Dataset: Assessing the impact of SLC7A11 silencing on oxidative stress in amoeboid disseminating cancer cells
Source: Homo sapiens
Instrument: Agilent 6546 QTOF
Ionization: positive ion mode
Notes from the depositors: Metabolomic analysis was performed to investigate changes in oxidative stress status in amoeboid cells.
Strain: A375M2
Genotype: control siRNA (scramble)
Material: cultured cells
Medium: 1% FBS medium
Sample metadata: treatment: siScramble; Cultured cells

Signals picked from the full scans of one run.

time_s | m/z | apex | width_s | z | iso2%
552 | 363.175 | 3.1e3 | 4 | - | -
552 | 313.884 | 3.0e3 | 24 | - | -
552 | 830.740 | 2.6e3 | 36 | - | -
552 | 840.690 | 2.6e3 | 11 | - | -
553 | 962.725 | 3.0e3 | 51 | - | -
553 | 846.685 | 2.9e3 | 9 | - | -
554 | 638.801 | 2.7e3 | 106 | - | -
554 | 890.661 | 2.7e3 | 121 | - | -
555 | 440.852 | 4.9e3 | 6 | - | -
555 | 453.229 | 4.6e3 | 8 | - | -
555 | 332.858 | 3.3e3 | 32 | - | -
555 | 226.066 | 2.7e3 | 8 | - | -
555 | 868.672 | 2.7e3 | 18 | - | -
555 | 215.922 | 2.7e3 | 8 | - | -
556 | 632.804 | 3.3e3 | 15 | - | -
557 | 471.353 | 3.1e3 | 5 | - | -
557 | 241.963 | 2.9e3 | 51 | - | -
559 | 409.182 | 5.6e3 | 5 | - | -
559 | 182.021 | 4.9e3 | 5 | - | -
559 | 197.164 | 4.7e3 | 6 | - | -
559 | 371.226 | 4.5e3 | 4 | - | -
559 | 555.914 | 4.0e3 | 4 | - | -
559 | 236.886 | 3.8e3 | 101 | - | -
559 | 341.998 | 3.3e3 | 5 | - | -
559 | 128.002 | 3.3e3 | 4 | - | -
559 | 198.911 | 3.2e3 | 16 | - | -
560 | 325.069 | 6.8e3 | 4 | - | -
560 | 388.253 | 6.2e3 | 5 | - | -
560 | 309.105 | 5.4e3 | 4 | - | -
560 | 100.027 | 5.0e3 | 5 | - | -
560 | 401.939 | 3.9e3 | 5 | - | -
560 | 221.112 | 3.7e3 | 5 | - | -
560 | 250.000 | 3.3e3 | 4 | - | -
560 | 343.986 | 3.2e3 | 8 | - | -
560 | 571.886 | 3.1e3 | 4 | - | -
561 | 220.944 | 3.9e3 | 80 | - | -
561 | 594.834 | 3.8e3 | 14 | - | -
562 | 396.892 | 6.6e3 | 38 | - | -
562 | 616.812 | 2.5e3 | 16 | - | -
563 | 275.145 | 3.7e3 | 7 | - | -
